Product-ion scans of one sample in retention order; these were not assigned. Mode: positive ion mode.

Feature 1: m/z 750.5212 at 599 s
m/z (Th)   I
---------------------
158.9635   12
200.9530   26
216.8431   6
216.9238   18
218.9157   8
226.9464   20
243.9414   6
270.9776   10
362.9383   5
463.1951   5
496.2744   6
613.0670   5
614.3386   5
614.4597   14
614.5472   100
615.5468   40
616.5398   10
685.4229   16
686.3928   5
686.4282   9
748.5930   5

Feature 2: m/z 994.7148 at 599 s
m/z (Th)   I
---------------------
158.9609   21
164.9270   6
200.9561   8
216.9247   8
226.9515   64
227.9574   6
243.9337   11
270.9319   6
284.9153   6
294.9359   18
352.8845   8
362.9215   15
420.8847   12
430.9081   10
446.9289   6
447.8957   6
451.0375   6
498.8811   10
582.8972   10
583.8721   6
648.6321   6
994.7224   100

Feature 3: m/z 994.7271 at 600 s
m/z (Th)   I
---------------------
134.9992   7
158.9644   19
200.9548   7
216.9262   12
226.9536   54
270.9776   10
294.9372   15
301.2042   6
336.9232   14
340.9885   8
352.8929   7
354.8932   7
362.9238   12
396.9221   6
420.8792   6
430.9138   12
446.8412   6
447.9021   9
566.8939   9
614.5455   6
789.5100   6
994.7186   100

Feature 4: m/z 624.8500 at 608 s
m/z (Th)   I
---------------------
158.9615   16
200.9500   7
216.9217   28
218.9140   10
226.9446   35
267.8746   5
269.9362   4
311.2941   7
340.3575   9
352.8741   4
362.9119   4
393.9520   9
455.9897   4
476.0103   4
477.9912   10
540.0069   12
541.0099   7
553.4602   5
557.9844   4
621.9449   12
622.0320   100
623.0394   13

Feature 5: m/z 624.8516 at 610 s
m/z (Th)   I
---------------------
148.9371   3
158.9659   12
200.9561   4
216.9243   13
217.0749   3
218.9205   6
226.9481   16
266.9399   3
311.2995   3
331.9468   5
340.3614   3
371.9734   3
415.9743   4
416.9604   3
457.9750   3
477.9858   4
540.0026   6
558.0125   6
621.5096   3
621.9036   6
622.0302   100
623.0253   13

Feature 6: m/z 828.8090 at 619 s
m/z (Th)   I
---------------------
158.9433   6
158.9605   13
161.0208   11
200.9542   10
216.9233   40
226.9500   100
284.9102   9
294.9359   13
336.9039   6
336.9490   6
348.9861   6
352.8869   16
354.8982   15
362.8947   14
420.8790   23
423.9908   6
430.8470   5
430.8885   7
430.9203   8
690.5322   6
690.5930   11
691.5980   7

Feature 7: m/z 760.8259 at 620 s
m/z (Th)   I
---------------------
111.1174   5
148.0108   5
158.9630   18
200.9519   22
216.8958   9
216.9246   43
218.8786   6
218.9198   12
226.9505   100
227.9570   9
251.1263   5
270.9791   5
294.9442   6
352.8881   14
362.9372   9
389.1791   5
391.2002   5
404.9102   5
420.8824   6
422.8878   5
472.8737   5
758.5073   5

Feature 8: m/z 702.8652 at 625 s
m/z (Th)   I
---------------------
158.9237   2
158.9637   17
226.9509   100
227.9485   4
294.9359   6
362.9184   10
498.8860   3

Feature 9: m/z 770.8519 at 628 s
m/z (Th)   I
---------------------
158.9650   14
200.9527   2
226.9516   100
227.9586   2
294.9370   9
362.9250   12
363.9276   3
401.2323   11
403.2388   2
430.9083   11
704.4736   6
704.5175   8
704.6216   47
705.4914   3
705.6111   21
706.6293   3
767.5528   2

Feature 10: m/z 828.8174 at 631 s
m/z (Th)   I
---------------------
158.9658   27
176.0678   7
200.9540   13
216.9227   51
218.9176   9
226.9047   11
226.9539   100
260.9505   6
268.8316   7
270.9702   8
294.9389   14
336.9232   7
352.8964   44
353.9059   9
354.9016   7
362.9301   18
401.2816   6
420.8754   15
422.8850   7
430.9170   7
704.6217   11
705.6012   5

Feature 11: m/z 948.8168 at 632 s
m/z (Th)   I
---------------------
158.9693   26
200.9511   29
226.9064   8
226.9516   100
269.9583   8
270.9838   21
286.9207   5
294.9416   9
336.9297   37
362.9248   9
370.1812   5
404.9154   18
406.9588   5
430.9015   7
472.8520   6
472.9047   15
474.9246   6
540.8821   9
609.8808   6
678.5836   8
679.6059   8
745.5782   6

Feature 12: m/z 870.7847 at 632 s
m/z (Th)   I
---------------------
105.0732   4
158.9693   8
174.9367   4
200.9512   14
216.9208   8
226.8911   4
226.9522   100
227.9471   6
256.9557   5
265.9758   4
269.9942   5
270.9759   8
294.9437   10
300.9843   4
326.8946   5
326.9397   5
336.9273   8
362.9267   11
430.9084   11
472.9215   4
498.9051   4
868.6813   4

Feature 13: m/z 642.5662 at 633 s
m/z (Th)   I
---------------------
135.0008   27
174.0141   26
200.9538   100
216.9290   22
226.9527   48
232.8977   20
243.9334   35
270.9792   32
301.1793   34
303.1575   35
575.4875   35

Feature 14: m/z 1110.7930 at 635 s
m/z (Th)   I
---------------------
158.9575   12
216.9230   18
226.9104   8
226.9522   100
294.9310   15
352.9019   6
362.9267   76
420.8911   14
430.9113   62
431.9132   8
498.8617   12
498.9075   31
566.8873   14
634.8752   11
634.9050   12
642.5585   7
692.8534   6
702.8502   13
704.6090   7
770.8263   7
803.0567   5
837.1132   6

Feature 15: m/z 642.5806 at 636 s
m/z (Th)   I
---------------------
158.9655   2
170.9710   1
175.0448   1
176.0542   1
200.9456   4
216.9251   3
265.2634   1
312.9910   1
574.2487   6
642.5749   100

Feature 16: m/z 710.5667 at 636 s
m/z (Th)   I
---------------------
158.9609   4
176.0711   3
200.9540   13
218.9242   4
226.9517   13
243.9355   4
290.7734   3
306.9569   4
429.2398   4
437.1859   3
448.9546   3
624.5750   3
642.4098   5
642.5801   100
643.3708   3
643.4187   4
643.4774   3
643.5829   40
644.4528   3
644.5440   8
644.5954   15
645.5635   3

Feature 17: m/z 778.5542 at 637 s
m/z (Th)   I
---------------------
107.0710   4
158.9654   8
178.0070   3
187.2048   3
200.9513   22
202.9469   3
226.9450   15
264.2560   3
295.1075   3
306.9463   3
326.8815   3
336.9155   4
373.2264   3
379.9138   4
404.9190   4
430.9090   5
529.1790   3
642.5767   100
643.3660   3
643.4964   8
643.5845   50
644.5836   9

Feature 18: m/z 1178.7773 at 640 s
m/z (Th)   I
---------------------
158.9688   8
226.9504   100
284.8979   8
289.1420   6
294.9435   10
298.0012   6
362.9184   42
404.9160   8
430.9106   70
431.9213   7
498.8312   7
498.8973   35
500.8901   6
566.8301   10
566.8763   20
634.8512   17
642.5569   6
702.8474   13
703.8702   6
744.8340   6
770.8676   7
838.8663   9

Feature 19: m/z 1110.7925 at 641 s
m/z (Th)   I
---------------------
158.9653   20
216.9115   8
218.8957   7
226.9515   100
227.9454   10
270.9832   7
294.9402   22
298.0222   7
362.9245   76
430.8465   10
430.9100   66
431.9069   9
498.8942   38
566.8034   6
566.8847   37
617.5663   6
634.8522   15
640.7287   6
668.5914   8
702.8508   25
770.7354   7
770.8371   9

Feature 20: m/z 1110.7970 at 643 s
m/z (Th)   I
---------------------
158.9662   20
200.9482   6
216.9245   11
226.9504   100
228.9537   6
270.9806   4
294.9413   12
326.8581   5
336.9191   5
362.9137   39
363.9296   6
430.9138   73
431.8934   6
498.8975   25
566.8887   33
634.8829   15
639.8124   5
702.8747   15
760.8112   7
770.8521   9
838.8157   7
906.7851   5

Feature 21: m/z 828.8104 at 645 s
m/z (Th)   I
---------------------
158.9621   26
200.9205   10
200.9521   16
216.9278   22
218.9090   6
226.9508   100
227.9573   12
269.9824   6
286.9140   6
294.9336   10
336.9332   12
352.8824   10
354.8950   9
354.9715   5
362.9272   6
420.8854   19
421.8817   6
422.8398   7
482.1641   5
692.5967   23
693.6213   11
694.5994   8

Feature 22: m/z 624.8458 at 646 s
m/z (Th)   I
---------------------
158.9669   20
200.9553   18
204.9818   5
216.9270   23
218.9239   13
226.9507   58
311.2897   5
340.3598   6
352.8859   6
393.9491   5
413.9942   6
415.9750   6
475.9517   5
476.0038   7
477.9890   9
539.9353   5
540.0053   12
541.0174   7
557.9673   5
558.0246   7
622.0314   100
623.0338   11

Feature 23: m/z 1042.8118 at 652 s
m/z (Th)   I
---------------------
158.9624   12
216.9207   6
218.9225   5
226.9505   100
227.9541   3
243.9430   4
294.9293   12
362.8605   4
362.9273   52
404.8994   4
430.8227   4
430.9069   40
431.9053   5
498.8948   24
500.9041   4
566.8174   5
566.8864   12
624.8282   4
634.8683   9
689.6182   3
702.8660   5
770.8419   6

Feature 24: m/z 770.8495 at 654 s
m/z (Th)   I
---------------------
158.9632   19
162.0495   2
226.9511   100
227.9552   5
228.9573   3
294.9367   9
362.9240   13
401.2121   2
403.2365   3
430.9131   11
704.6036   2

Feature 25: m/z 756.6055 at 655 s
m/z (Th)   I
---------------------
135.0001   6
158.9681   10
200.9520   7
216.9217   11
226.9248   5
226.9499   13
283.0745   4
352.8902   6
362.9257   7
373.1841   5
390.2005   4
619.5468   6
620.5200   3
686.5950   14
687.6139   6
688.5308   9
688.6160   100
689.6048   35
690.6255   14
692.6149   13
712.3727   6
753.5410   6

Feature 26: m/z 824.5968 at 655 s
m/z (Th)   I
---------------------
158.9332   6
158.9631   34
200.9544   14
226.9549   59
264.2620   9
284.9127   7
294.9378   6
323.9671   6
349.2137   6
362.9269   9
430.9052   6
686.6172   10
688.4595   8
688.4960   6
688.6149   100
689.5799   31
689.6288   44
690.6209   19
690.7510   6
692.5817   13
692.6158   18
702.4852   6

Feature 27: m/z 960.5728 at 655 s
m/z (Th)   I
---------------------
158.9279   4
158.9632   30
226.9511   100
227.9567   10
294.9223   6
294.9480   8
299.1850   4
336.8980   3
352.8943   5
362.9144   6
404.8982   3
420.8744   8
466.9567   5
472.8980   3
482.9956   3
488.8868   3
556.8513   5
688.6091   13
689.5992   7
689.6903   3
692.5926   4
711.5473   3

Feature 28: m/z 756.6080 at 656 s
m/z (Th)   I
---------------------
158.9317   5
158.9665   10
211.2100   4
216.9265   11
226.9480   19
270.9757   8
348.9907   5
375.1319   5
398.9944   7
430.9164   10
613.8528   5
619.5135   11
686.6066   6
687.6080   6
688.4189   5
688.6137   100
689.6268   43
690.6325   15
691.5309   6
692.6133   17
712.3793   5
754.5725   6

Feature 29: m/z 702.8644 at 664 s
m/z (Th)   I
---------------------
158.9641   27
226.9512   90
294.9408   5
335.1807   100
336.1829   14
362.9251   6

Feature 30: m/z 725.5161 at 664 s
m/z (Th)   I
---------------------
123.1143   5
123.1387   5
135.0051   7
137.1307   5
147.1221   5
158.9660   12
161.1303   5
189.1656   5
216.9297   10
226.9550   20
339.1512   17
341.1607   7
357.1626   100
358.1579   7
358.2039   8
369.3422   9
404.8998   6
656.5854   18
657.5768   7
685.4437   30
685.5078   5
686.4349   16

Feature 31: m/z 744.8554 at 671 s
m/z (Th)   I
---------------------
134.9993   15
158.9678   15
200.9088   10
200.9533   100
202.9655   9
204.9910   5
226.9516   37
269.9884   6
270.9359   11
270.9739   52
271.9656   9
294.9296   5
336.9254   27
338.9483   5
362.9272   5
375.2109   10
404.9001   8
430.9056   6
474.9358   9

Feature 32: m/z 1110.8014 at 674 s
m/z (Th)   I
---------------------
158.9588   7
226.8963   5
226.9509   73
227.9567   5
294.9223   7
294.9461   14
362.8467   5
362.9286   50
363.9250   5
406.9488   5
430.8604   10
430.9156   100
431.9209   6
432.9246   4
498.9059   40
566.8889   24
568.8995   4
634.8704   20
702.8731   13
703.5342   4
770.8552   8
838.8280   6

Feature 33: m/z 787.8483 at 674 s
m/z (Th)   I
---------------------
135.0068   8
158.9678   27
176.0397   6
176.0610   14
226.9509   100
242.9397   9
243.9423   28
243.9883   6
244.9794   8
270.9761   18
294.9326   7
312.0027   8
312.0433   6
313.9756   6
362.9290   20
377.9327   6
378.9171   11
379.9185   10
447.8958   6
512.9894   6
785.6346   8
785.6801   6

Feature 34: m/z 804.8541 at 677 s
m/z (Th)   I
---------------------
132.9902   3
158.9638   19
226.9529   100
227.9582   4
243.9387   4
270.9812   4
294.9326   11
320.8571   3
336.9260   4
362.9254   20
363.9223   4
430.9042   16
468.9632   3
498.8633   7
566.8936   4
770.8547   5
802.6392   4

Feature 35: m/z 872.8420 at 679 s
m/z (Th)   I
---------------------
158.9607   17
200.9528   5
226.9521   100
227.9268   4
228.9576   4
243.9334   5
270.9747   4
294.9384   13
336.9307   8
362.9304   37
381.2563   4
392.8669   5
396.9270   4
430.9150   26
462.9025   4
498.8875   6
530.9217   4
532.9690   7
566.8985   10
634.8911   5
770.8169   5
870.6511   4

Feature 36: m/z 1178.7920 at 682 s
m/z (Th)   I
---------------------
116.9967   5
158.9605   15
162.0510   5
226.9504   100
294.9371   9
313.0347   5
362.9231   29
363.9152   5
430.9124   77
431.9030   10
498.8951   28
566.8829   43
568.9028   8
634.8674   25
635.8682   7
702.8261   14
702.8776   15
770.7984   9
770.8535   21
771.8524   5
838.8174   6
1042.7552  7

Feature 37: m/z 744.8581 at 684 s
m/z (Th)   I
---------------------
129.9613   5
132.9890   5
134.0170   6
134.9847   10
135.0044   16
158.9512   7
158.9752   5
183.9888   7
200.9028   11
200.9532   100
201.9638   6
202.9849   5
226.9510   43
265.9639   12
270.9769   43
336.8851   8
336.9247   18
362.9252   7
404.9132   6
474.9292   6
605.5836   6
676.6241   13

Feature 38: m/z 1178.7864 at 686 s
m/z (Th)   I
---------------------
158.9417   6
158.9651   23
226.9507   80
269.9983   7
294.9314   12
362.8469   8
362.9312   39
363.9245   9
430.8491   9
430.9153   100
431.9105   10
498.9015   60
540.8824   8
566.7188   7
566.7872   7
566.8826   39
567.8840   8
634.8604   42
702.8427   32
770.8604   11
838.8512   15
906.8220   15

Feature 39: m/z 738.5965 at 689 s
m/z (Th)   I
---------------------
158.9640   4
226.9525   18
227.9548   2
362.9181   4
670.4941   7
670.6046   100
671.5012   3
671.6099   47
672.5757   7
672.6174   9

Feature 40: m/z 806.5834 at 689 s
m/z (Th)   I
---------------------
158.9667   5
176.0610   3
200.9501   3
216.9220   2
222.9668   3
226.9096   3
226.9476   33
227.9363   3
265.9556   3
329.0004   4
395.2351   2
430.9067   3
468.9873   2
498.9046   3
566.9057   3
634.9002   3
636.0056   2
670.4228   2
670.6061   100
671.6132   56
672.6118   11
673.6310   3

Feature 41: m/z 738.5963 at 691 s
m/z (Th)   I
---------------------
135.0012   2
158.9626   7
226.9525   23
362.9236   3
670.3499   4
670.4570   3
670.6058   100
671.4857   2
671.6135   47
672.6132   19

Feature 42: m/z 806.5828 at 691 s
m/z (Th)   I
---------------------
158.9681   9
162.0496   2
226.9519   28
294.9498   3
294.9819   2
312.0450   2
362.9183   3
363.9267   2
430.8967   5
465.2201   2
472.8888   2
670.3747   3
670.6003   100
671.4636   2
671.6104   42
671.7557   2
672.6167   15
673.5239   2
673.5961   3

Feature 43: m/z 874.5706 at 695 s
m/z (Th)   I
---------------------
158.9662   63
226.9508   100
227.9468   7
241.0605   4
265.9624   4
294.9365   4
327.0630   4
329.2397   4
332.9906   4
336.9238   4
362.8765   6
362.9250   5
404.9351   4
430.9055   9
498.8958   4
566.8953   4
614.4328   4
670.6030   15
671.5552   5
671.6159   6
672.6107   5
804.6219   4

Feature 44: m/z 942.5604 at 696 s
m/z (Th)   I
---------------------
158.9388   2
158.9667   19
200.9447   3
216.8766   2
226.9525   100
227.9597   3
228.9569   3
265.9708   3
270.9790   2
294.8997   2
294.9377   8
312.0410   2
362.9161   10
430.9128   12
498.9191   4
504.8938   2
566.8842   3
670.6136   9
671.6038   5
672.5944   3
770.8360   2
806.9988   2

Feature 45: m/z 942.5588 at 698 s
m/z (Th)   I
---------------------
158.9639   24
226.9529   100
227.9559   3
294.9343   12
362.8935   5
362.9314   13
363.9399   5
377.2199   3
430.8155   4
430.9174   19
447.9211   3
463.1936   3
468.7702   3
469.9333   5
498.8896   7
566.8849   5
588.9489   3
617.4589   3
634.8898   5
670.6081   10
671.6193   6
672.9596   3

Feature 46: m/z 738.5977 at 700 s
m/z (Th)   I
---------------------
107.9653   5
122.9754   5
135.0090   7
158.9645   26
159.9651   5
197.9688   5
226.9470   100
244.9836   7
294.8961   6
362.9207   8
430.8819   6
430.9165   11
498.8792   5
604.5595   5
668.5547   6
670.6104   76
671.5965   23
671.6245   28
672.6176   9
673.5593   5

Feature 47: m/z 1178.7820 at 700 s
m/z (Th)   I
---------------------
158.9467   9
158.9664   11
226.9517   100
227.9459   8
269.9787   9
294.9381   16
362.8819   11
362.9229   70
430.9053   78
431.9112   12
498.8886   38
499.8888   7
566.8478   9
566.8911   40
634.8699   35
635.8748   7
636.8972   7
702.8483   32
703.8768   8
770.8499   19
838.7351   7
838.8158   8

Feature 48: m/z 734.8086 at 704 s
m/z (Th)   I
---------------------
119.9838   4
134.9841   6
158.9675   25
200.9522   6
226.9522   100
246.1047   4
294.9396   7
322.9557   6
324.9759   4
362.8757   5
362.9148   15
430.9195   7
498.9012   6
670.5168   4
670.6107   16

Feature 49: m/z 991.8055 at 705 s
m/z (Th)   I
---------------------
158.9575   28
200.9503   6
226.9511   100
227.9527   6
243.9415   19
256.9152   6
281.0049   7
294.9402   15
303.1412   6
312.0378   7
336.9356   7
352.9047   6
362.9174   23
379.8667   8
379.9117   14
430.9099   25
447.8454   8
447.9026   21
498.8941   8
515.8989   9
557.0456   6
670.6227   9

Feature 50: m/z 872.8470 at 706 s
m/z (Th)   I
---------------------
158.9625   16
226.9514   100
227.9493   5
257.9672   5
294.9431   6
324.9565   4
336.9240   6
362.8470   4
362.9214   44
430.8579   10
430.9084   25
431.9130   5
498.9020   21
566.8679   6
702.8596   5
737.1541   6

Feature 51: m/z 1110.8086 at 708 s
m/z (Th)   I
---------------------
158.9663   10
226.8931   7
226.9183   14
226.9517   100
270.9792   5
294.9338   8
298.0227   6
362.8748   13
362.9230   41
363.9269   12
430.9142   65
431.8935   6
498.8977   51
499.8998   9
501.9650   4
566.8826   31
632.9680   4
634.8697   12
702.8704   15
770.8750   5
838.8506   4
906.7123   5

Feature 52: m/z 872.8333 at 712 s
m/z (Th)   I
---------------------
158.9668   18
226.9048   12
226.9527   100
265.2637   4
285.9322   4
311.1082   4
311.9368   4
362.9169   25
401.9372   5
430.9114   21
431.9093   4
465.1826   6
498.8997   12
514.9515   3
534.9631   4
540.9004   4
566.8715   7
634.8422   4
670.6195   5
671.6271   4

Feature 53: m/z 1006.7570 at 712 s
m/z (Th)   I
---------------------
129.9916   7
158.9499   14
226.9522   100
257.0254   6
294.9287   10
312.0613   5
326.9471   6
329.2105   5
362.9200   35
370.9785   6
404.8865   6
430.9159   31
447.8696   6
460.9335   7
461.0076   6
474.9407   10
498.9060   11
541.8207   5
566.8860   8
634.8747   5
670.6088   6
936.8596   5

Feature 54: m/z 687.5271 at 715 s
m/z (Th)   I
---------------------
135.1132   2
158.9467   2
212.9990   2
214.9913   2
218.9328   2
226.9479   5
317.9680   2
319.0844   2
319.1876   100
320.1898   14
321.1937   3
336.9017   2
684.6216   3
685.4341   18
687.5332   37

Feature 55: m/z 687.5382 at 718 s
m/z (Th)   I
---------------------
226.9521   3
319.1886   100
320.1926   15
321.1974   3
685.4329   10
687.5386   33

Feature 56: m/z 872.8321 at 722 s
m/z (Th)   I
---------------------
158.9664   6
200.9496   4
216.8958   3
226.9516   100
227.9521   4
290.9718   4
294.9386   9
298.9975   4
312.0391   4
362.8564   3
362.9245   24
363.9281   3
430.9185   18
462.2123   3
464.8867   5
498.8882   7
499.0274   3
634.8538   5
702.8831   4
737.5803   4
770.8437   4

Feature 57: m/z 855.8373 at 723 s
m/z (Th)   I
---------------------
134.9757   5
158.9685   14
200.9561   11
226.9528   100
228.9575   6
243.9099   5
243.9411   30
270.9616   6
294.9251   6
311.0125   6
312.0417   6
336.9003   6
336.9281   10
362.8713   8
362.9089   18
377.0272   8
379.8799   7
380.9511   7
430.8848   6
430.9201   18
446.8795   5
447.8984   13

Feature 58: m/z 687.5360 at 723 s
m/z (Th)   I
---------------------
134.9982   9
146.0178   5
158.9641   14
200.9525   12
212.9913   9
218.9131   6
226.9515   33
244.9445   7
270.9823   8
319.1848   100
320.1641   9
320.1992   12
329.1738   6
331.0296   5
336.9304   8
348.9843   8
362.9289   8
685.2772   12
685.4390   58
685.6138   7
687.5344   43

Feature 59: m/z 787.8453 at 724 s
m/z (Th)   I
---------------------
107.9726   5
158.9613   26
176.0655   8
200.9538   17
226.9508   100
227.9429   6
243.9370   20
269.0978   5
270.9762   9
294.9304   10
310.9340   9
311.0142   7
311.9280   6
312.0489   11
362.9291   12
378.8822   5
379.9087   8
430.9112   9
445.0777   5
446.9083   7
447.9045   11
498.9017   5

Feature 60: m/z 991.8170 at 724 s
m/z (Th)   I
---------------------
158.9654   18
200.9561   6
216.9246   6
226.9513   100
243.9390   12
270.9558   7
294.9333   10
311.9298   6
315.0159   6
362.9285   31
378.9225   7
379.9172   14
430.8834   13
430.9191   21
431.9183   6
447.9055   24
514.9888   5
540.8846   7
566.8934   6
582.8882   5
681.0024   5
856.7652   6

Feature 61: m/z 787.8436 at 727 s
m/z (Th)   I
---------------------
158.9642   29
174.9584   5
175.9629   5
176.0490   7
184.0757   9
200.9485   14
226.8835   8
226.9505   100
243.9427   31
244.9534   8
244.9772   12
294.9271   6
310.9262   9
311.9131   8
312.0381   6
336.9353   5
362.9289   11
378.9149   9
379.9169   8
380.9091   6
380.9551   7
430.9126   5

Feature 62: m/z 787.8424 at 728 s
m/z (Th)   I
---------------------
158.9636   26
184.0789   8
200.9475   10
216.9274   7
226.9494   100
228.9553   3
242.9409   8
243.9031   6
243.9427   34
244.9478   3
294.9422   5
310.9325   9
310.9985   3
311.9071   3
336.9264   8
358.1581   3
362.9253   9
378.9010   6
379.9170   6
386.8650   3
430.9128   5
447.9018   10

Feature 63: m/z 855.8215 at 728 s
m/z (Th)   I
---------------------
158.9661   21
174.9536   7
200.9530   19
216.9268   6
226.8974   5
226.9501   100
243.9405   24
244.9642   6
294.9370   11
310.8857   7
310.9240   10
311.9243   14
336.9267   16
362.8755   7
362.9293   7
378.8893   6
379.8817   11
379.9151   12
380.9286   7
420.8708   4
430.9070   12
447.9106   17

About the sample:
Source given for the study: animalia
MS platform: maXis
Preparation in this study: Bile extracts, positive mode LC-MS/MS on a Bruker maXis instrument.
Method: positive mode LC-MS/MS, maXis
Material: bile
Title: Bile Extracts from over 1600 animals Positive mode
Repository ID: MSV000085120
